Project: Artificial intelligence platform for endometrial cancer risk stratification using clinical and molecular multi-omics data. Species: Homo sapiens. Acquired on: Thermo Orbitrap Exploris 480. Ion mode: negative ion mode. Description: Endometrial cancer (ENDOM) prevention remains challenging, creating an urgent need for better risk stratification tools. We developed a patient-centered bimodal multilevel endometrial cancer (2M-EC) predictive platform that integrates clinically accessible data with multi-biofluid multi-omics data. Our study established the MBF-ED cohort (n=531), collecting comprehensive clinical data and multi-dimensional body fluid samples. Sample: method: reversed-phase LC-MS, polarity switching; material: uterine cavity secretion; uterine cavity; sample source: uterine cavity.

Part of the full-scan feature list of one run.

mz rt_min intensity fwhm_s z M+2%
389.270 7.07 3.7e5 4 - -
155.108 7.07 3.7e5 7 - -
257.166 7.07 3.7e5 3 - -
103.040 7.09 9.5e5 33 - -
163.076 7.09 7.5e5 4 - -
625.204 7.09 4.9e5 4 1 -
267.160 7.09 4.2e5 5 - -
361.260 7.09 3.7e5 3 - -
83.025 7.10 3.7e6 17 - -
445.296 7.11 1.7e6 5 1 -
177.092 7.11 1.7e6 4 - -
459.202 7.11 4.7e5 4 - -
267.197 7.11 3.9e5 4 - -
277.181 7.12 3.5e6 4 1 -
167.108 7.12 3.0e6 5 1 -
309.205 7.12 2.4e6 3 1 -
211.095 7.12 1.9e6 3 - -
101.934 7.12 1.6e6 10 - -
395.244 7.12 1.1e6 4 1 -
263.165 7.12 8.9e5 3 - -
557.311 7.12 6.6e5 3 1 -
391.208 7.12 5.6e5 3 - -
389.117 7.12 4.6e5 4 - -
193.160 7.13 3.0e6 3 1 -
249.186 7.13 2.3e6 3 1 -
228.085 7.13 1.7e6 3 - -
307.114 7.13 9.1e5 4 - -
192.115 7.13 7.9e5 4 - -
201.066 7.13 6.8e5 3 - -
459.273 7.13 5.2e5 3 - -
397.161 7.13 4.4e5 3 - -
121.029 7.14 3.3e6 23 - -
528.177 7.14 2.1e6 4 1 -
221.103 7.14 2.0e6 3 - -
378.153 7.14 1.9e6 4 1 -
220.147 7.14 1.9e6 4 - -
375.179 7.14 1.8e6 5 1 -
361.163 7.14 5.0e5 4 - -
187.134 7.15 2.7e6 4 1 -
399.221 7.15 1.7e6 7 1 -
254.623 7.16 3.2e6 8 2 -
510.253 7.16 4.3e5 5 - -
235.134 7.17 1.1e6 4 - -
543.376 7.17 6.3e5 3 1 -
226.181 7.17 6.1e5 4 - -
407.280 7.19 2.3e6 4 1 -
242.176 7.20 4.2e6 4 1 -
469.364 7.20 3.1e6 4 1 -
264.158 7.20 5.2e5 3 - -
532.360 7.20 4.8e5 4 - -
243.160 7.20 4.5e5 4 - -
227.165 7.21 7.2e5 5 - -
473.218 7.22 3.8e6 5 1 6
263.628 7.22 1.6e6 7 2 -
74.025 7.22 1.1e6 120 - -
532.210 7.22 5.8e5 4 1 -
213.186 7.22 5.8e5 4 - -
510.228 7.23 2.3e6 4 1 -
401.302 7.23 8.9e5 5 1 -
489.213 7.24 2.6e6 4 1 6
248.132 7.24 2.2e6 4 1 -
429.192 7.24 7.8e5 4 1 -
275.143 7.24 7.5e5 4 - -
191.108 7.24 5.9e5 7 - -
298.239 7.24 5.1e5 3 - -
237.149 7.24 3.8e5 5 - -
279.158 7.25 7.7e5 4 - -
83.025 7.26 3.9e6 5 - -
213.150 7.26 2.6e6 4 1 -
101.934 7.26 1.6e6 7 - -
539.406 7.26 6.7e5 3 1 -
194.906 7.26 4.6e5 5 - -
239.165 7.26 4.2e5 5 - -
413.197 7.28 1.6e6 4 1 -
445.296 7.28 1.5e6 5 1 -
530.310 7.28 1.5e6 4 1 -
367.212 7.28 1.2e6 5 1 -
220.147 7.28 9.2e5 4 - -
567.317 7.28 9.0e5 5 1 -
231.175 7.28 6.0e5 4 - -
533.284 7.28 5.7e5 4 1 -
182.074 7.28 4.8e5 3 - -
343.212 7.28 4.2e5 4 - -
225.186 7.30 1.7e6 4 1 -
395.190 7.30 1.0e6 5 1 -
179.108 7.30 6.7e5 3 - -
255.196 7.30 5.4e5 5 - -
430.296 7.30 4.6e5 4 1 -
247.170 7.30 4.4e5 5 - -
524.243 7.31 2.7e6 9 1 6
546.225 7.31 6.1e5 8 1 -
235.170 7.32 2.2e6 4 1 -
281.176 7.32 3.9e5 11 - -
289.106 7.33 3.1e6 4 1 -
391.285 7.33 2.7e6 4 1 -
275.165 7.33 1.0e6 4 1 -
371.109 7.33 8.1e5 4 1 -
245.116 7.33 6.5e5 3 - -
179.144 7.33 6.4e5 4 - -
374.083 7.33 4.9e5 3 - -
352.101 7.33 4.8e5 3 - -
377.270 7.33 4.0e5 3 - -
427.216 7.33 3.8e5 6 1 -
101.934 7.34 1.5e6 4 - -
391.191 7.34 1.1e6 3 1 -
193.123 7.35 3.0e6 3 1 -
279.614 7.35 7.2e5 11 2 -
528.263 7.35 4.2e5 7 1 -
211.113 7.35 4.1e5 5 - -
215.165 7.36 4.6e5 4 - -
249.149 7.37 2.9e6 4 1 -
243.196 7.37 1.2e6 4 1 -
233.103 7.37 8.0e5 3 - -
478.198 7.37 7.1e5 5 1 -
287.223 7.37 6.7e5 5 1 -
325.202 7.37 4.7e5 5 - -
101.934 7.40 1.6e6 3 - -
399.221 7.40 1.3e6 9 1 -
285.126 7.40 1.0e6 5 1 -
167.108 7.40 9.2e5 3 1 -
481.281 7.40 9.0e5 5 1 -
226.181 7.40 3.9e5 4 - -
96.960 7.41 1.4e6 17 - -
300.254 7.41 8.5e5 4 - -
393.226 7.41 4.5e5 8 1 -
323.186 7.41 3.7e5 4 - -
598.372 7.42 1.1e6 5 1 -
524.336 7.42 6.8e5 5 1 -
431.317 7.42 5.0e5 4 1 -
471.242 7.42 4.3e5 7 1 -
251.202 7.43 5.9e5 5 - -
266.103 7.43 4.2e5 4 - -
83.025 7.45 4.2e6 11 - -
448.307 7.45 3.8e6 5 1 4
498.289 7.46 2.9e6 5 1 -
127.001 7.46 1.4e6 149 - -
275.165 7.46 9.9e5 4 1 -
369.174 7.47 3.2e6 6 1 4
313.238 7.47 1.4e6 11 1 -
601.130 7.47 1.4e6 3 1 -
596.138 7.47 1.2e6 3 1 -
697.148 7.47 1.1e6 3 1 -
591.101 7.47 9.9e5 3 - -
569.119 7.47 5.7e5 3 - -
683.133 7.47 5.2e5 3 - -
618.120 7.48 2.9e6 3 1 -
251.114 7.48 2.4e6 3 - -
101.934 7.48 1.8e6 5 - -
275.095 7.48 1.4e6 4 - -
74.025 7.48 1.2e6 5 - -
239.067 7.48 1.0e6 4 - -
329.138 7.48 5.7e5 3 - -
339.166 7.48 5.4e5 3 - -
234.103 7.48 4.0e5 3 - -
353.826 7.48 3.7e5 4 - -
262.091 7.50 8.7e5 3 - -
213.149 7.50 8.4e5 4 - -
241.181 7.50 5.6e5 12 - -
249.186 7.51 1.1e6 7 1 -
225.111 7.52 1.1e6 3 - -
242.101 7.52 1.0e6 3 - -
321.147 7.52 8.7e5 4 - -
103.040 7.52 8.3e5 37 - -
337.236 7.52 7.5e5 3 - -
449.327 7.52 7.4e5 4 1 -
321.129 7.52 4.4e5 4 - -
251.126 7.53 2.6e6 3 1 -
283.191 7.53 2.1e6 5 1 -
237.111 7.53 6.0e5 3 - -
254.101 7.53 5.3e5 3 - -
215.082 7.53 4.0e5 3 - -
305.174 7.53 3.9e5 5 - -
361.238 7.53 3.9e5 6 - -
349.236 7.53 3.7e5 3 - -
271.191 7.54 1.5e6 4 1 -
323.223 7.55 2.9e6 4 1 -
305.212 7.55 5.9e5 4 - -
479.264 7.55 4.4e5 3 - -
196.089 7.55 4.2e5 4 - -
209.118 7.56 5.7e5 4 - -
397.205 7.56 5.7e5 5 - -
74.025 7.57 1.2e6 7 - -
189.140 7.57 1.1e6 3 - -
298.047 7.57 7.3e5 4 - -
447.135 7.57 4.0e5 5 - -
313.078 7.58 3.7e6 3 1 12
205.160 7.58 3.5e6 4 1 -
91.022 7.58 3.4e6 4 - -
297.047 7.58 3.0e6 4 - -
381.166 7.58 2.9e6 3 1 -
362.158 7.58 2.7e6 3 1 -
101.934 7.58 2.1e6 5 - -
345.168 7.58 1.7e6 4 1 -
233.191 7.58 1.4e6 3 1 -
577.351 7.58 1.0e6 3 - -
367.149 7.58 1.0e6 3 - -
74.991 7.58 9.9e5 4 - -
335.139 7.58 9.5e5 4 1 83
384.140 7.58 7.8e5 4 - -
231.175 7.58 7.4e5 5 - -
93.001 7.58 6.8e5 3 - -
300.254 7.58 4.5e5 4 - -
357.121 7.58 3.8e5 4 - -
96.960 7.59 1.6e6 5 - -
221.155 7.59 1.2e6 5 1 -
367.212 7.59 9.6e5 4 1 -
361.200 7.59 5.8e5 4 - -
261.186 7.59 5.6e5 3 - -
350.210 7.59 3.7e5 4 - -
335.223 7.61 1.1e6 11 1 -
288.619 7.61 3.8e5 10 - -
281.152 7.62 3.0e6 4 1 -
319.129 7.62 1.2e6 5 1 -
98.939 7.62 9.3e5 40 - -
511.249 7.62 4.8e5 4 - -
322.104 7.62 4.4e5 6 - -
239.165 7.63 3.7e6 4 1 -
215.165 7.63 2.8e6 4 1 -
295.191 7.64 5.1e5 5 1 -
227.202 7.65 3.6e6 3 1 -
275.165 7.65 2.9e6 6 1 -
498.289 7.65 9.1e5 5 1 -
291.160 7.65 7.3e5 3 - -
412.966 7.66 2.7e6 4 1 -
101.934 7.66 2.1e6 5 - -
96.960 7.66 1.4e6 5 - -
74.025 7.66 1.2e6 12 - -
307.122 7.66 9.6e5 3 1 -
263.129 7.66 9.5e5 5 - -
278.122 7.66 7.1e5 3 - -
257.212 7.66 4.0e5 6 - -
425.200 7.67 7.4e5 5 1 -
346.975 7.67 6.7e5 4 - -
255.631 7.68 4.2e6 7 2 -
512.269 7.68 7.6e5 7 1 -
491.184 7.68 7.3e5 3 - -
534.250 7.68 3.8e5 7 - -
241.181 7.69 4.9e5 5 - -
281.140 7.71 4.4e5 4 - -
223.113 7.72 1.1e6 7 - -
337.133 7.72 6.3e5 4 - -
257.176 7.72 5.7e5 4 - -
356.280 7.72 5.2e5 3 1 -
96.960 7.73 1.3e6 4 - -
277.144 7.73 6.5e5 5 1 -
195.139 7.74 1.8e6 4 - -
220.147 7.74 1.7e6 4 - -
279.196 7.74 1.6e6 4 - -
333.207 7.74 1.1e6 4 1 -
323.186 7.74 9.5e5 4 1 -
345.264 7.74 8.4e5 3 1 -
293.212 7.74 6.3e5 7 1 -
231.175 7.74 4.2e5 7 - -
376.226 7.75 1.4e6 4 1 -
232.171 7.75 4.9e5 3 - -
345.244 7.75 4.9e5 4 - -
695.112 7.75 3.9e5 9 1 -
266.176 7.76 6.3e5 5 - -
331.189 7.76 6.0e5 4 - -
473.290 7.76 4.9e5 3 - -
635.091 7.76 4.4e5 8 1 -
291.196 7.76 3.9e5 5 - -
403.285 7.77 1.0e6 4 1 -
447.275 7.77 1.0e6 4 1 -
343.249 7.78 9.9e5 4 1 -
427.285 7.78 6.1e5 4 1 -
315.254 7.79 1.3e6 4 - -
281.212 7.79 7.0e5 4 - -
313.181 7.79 6.1e5 4 - -
347.163 7.79 4.7e5 6 - -
448.933 7.79 4.5e5 4 - -
255.196 7.79 4.5e5 8 - -
435.359 7.80 1.6e6 4 1 -
495.380 7.80 1.5e6 3 1 -
230.155 7.80 1.2e6 3 1 -
397.223 7.80 5.6e5 4 - -
294.244 7.80 3.8e5 3 - -
307.189 7.82 1.0e6 3 1 -
463.306 7.82 7.6e5 6 1 -
498.355 7.82 6.9e5 3 1 -
419.316 7.82 3.7e5 5 1 -
253.217 7.83 1.9e6 5 1 -
223.134 7.83 1.0e6 4 - -
267.197 7.83 5.5e5 4 - -
600.330 7.84 7.2e5 4 - -
357.207 7.84 5.3e5 3 - -
275.165 7.85 1.2e6 4 - -
526.293 7.85 5.8e5 4 - -
391.285 7.86 4.2e6 4 1 -
116.921 7.86 1.3e6 20 - -
306.117 7.86 1.2e6 4 - -
239.165 7.86 1.1e6 5 1 -
241.181 7.86 1.0e6 5 1 -
328.213 7.86 4.4e5 5 - -
195.139 7.87 3.2e6 3 1 -
239.126 7.87 3.1e6 3 1 -
256.116 7.87 3.1e6 3 1 -
365.267 7.87 2.9e6 3 1 -
126.905 7.87 1.5e6 4 - -
229.097 7.87 8.5e5 4 - -
277.142 7.87 7.3e5 3 - -
335.145 7.87 7.0e5 3 - -
407.164 7.87 5.6e5 3 - -
280.116 7.87 4.2e5 5 - -
248.165 7.88 1.5e6 4 1 -
356.280 7.88 7.4e5 5 - -
220.171 7.88 6.2e5 3 - -
339.254 7.88 4.9e5 8 - -
389.267 7.88 3.7e5 3 - -
269.212 7.89 4.0e6 14 1 -
101.934 7.89 2.3e6 13 - -
132.923 7.89 1.8e6 58 - -
215.165 7.89 1.6e6 5 - -
96.960 7.89 1.4e6 15 - -
343.228 7.89 1.1e6 5 1 -
524.299 7.89 6.7e5 13 - -
262.181 7.89 5.1e5 3 - -
121.029 7.90 3.2e6 10 - -
315.254 7.90 3.1e6 4 1 -
307.122 7.90 1.3e6 3 - -
319.228 7.90 1.0e6 4 1 -
280.622 7.90 9.8e5 8 2 -
435.311 7.90 5.2e5 6 1 -
455.247 7.92 6.5e5 5 1 -
237.117 7.92 4.1e5 5 - -
498.263 7.93 3.0e6 4 1 -
303.233 7.93 2.3e6 4 1 -
511.304 7.93 1.3e6 4 1 -
353.231 7.93 6.4e5 5 1 -
514.278 7.93 6.3e5 4 1 -
328.162 7.93 5.0e5 7 2 -
497.289 7.93 4.8e5 3 1 -
337.133 7.94 1.9e6 4 1 -
288.106 7.94 7.6e5 3 - -
322.148 7.94 6.8e5 3 1 -
502.294 7.94 3.9e5 5 1 -
452.278 7.95 3.0e6 3 1 -
526.315 7.95 2.9e6 3 1 -
101.934 7.95 2.2e6 5 - -
256.192 7.95 8.3e5 4 - -
513.321 7.95 5.5e5 3 - -
361.275 7.95 4.9e5 5 - -
576.330 7.95 4.3e5 8 - -
246.150 7.96 8.2e5 3 - -
112.986 7.96 7.9e5 43 - -
275.165 7.97 9.2e5 4 - -
462.963 7.97 8.1e5 5 - -
474.262 7.97 6.3e5 7 1 -
361.236 7.97 3.9e5 4 - -
241.181 7.99 3.7e6 4 1 -
1169.761 7.99 3.4e6 4 1 22
317.212 8.00 9.6e5 4 1 -
307.177 8.00 7.9e5 3 - -
373.274 8.00 4.5e5 3 - -
237.149 8.02 8.4e5 4 - -
1111.720 8.02 7.1e5 3 1 -
1101.691 8.02 5.4e5 3 1 54
435.102 8.03 2.8e6 5 1 -
235.170 8.03 2.7e6 4 1 -
333.205 8.03 2.5e6 4 1 -
207.139 8.03 6.3e5 4 - -
291.196 8.04 3.5e6 3 1 -
1067.693 8.04 1.2e6 3 1 -
1057.664 8.04 9.1e5 3 1 43
1084.680 8.04 5.5e5 4 1 -
183.139 8.04 5.1e5 4 - -
424.247 8.04 4.9e5 3 - -
377.231 8.04 4.2e5 5 - -
120.191 8.04 4.0e5 3 - -
293.212 8.05 3.9e6 8 1 -
263.150 8.05 2.3e6 3 - -
277.217 8.05 5.6e5 5 - -
101.934 8.06 2.4e6 7 - -
115.299 8.06 5.8e5 4 - -
478.294 8.07 3.8e6 7 1 -
121.029 8.07 2.9e6 4 - -
1023.667 8.07 1.5e6 4 1 19
1013.638 8.07 1.3e6 4 1 49
119.947 8.07 6.8e5 91 - -
1040.657 8.07 6.5e5 4 1 -
365.269 8.07 5.4e5 5 - -
291.160 8.07 3.8e5 6 - -
552.331 8.08 3.3e6 7 1 8
74.025 8.08 1.3e6 22 - -
629.321 8.08 1.2e6 4 1 -
612.330 8.08 7.7e5 4 - -
299.223 8.08 7.0e5 4 - -
276.160 8.08 4.4e5 3 - -
602.301 8.08 4.0e5 3 - -
979.641 8.09 2.0e6 4 1 23
969.612 8.09 1.9e6 4 1 52
996.629 8.09 9.1e5 3 1 25
110.408 8.09 9.0e5 3 - -
487.327 8.09 7.0e5 4 1 -
110.519 8.09 4.9e5 3 - -
301.158 8.09 4.1e5 3 - -
267.196 8.10 3.0e6 3 1 -
337.238 8.10 1.3e6 4 - -
239.144 8.10 1.1e6 4 - -
166.040 8.10 1.0e6 3 - -
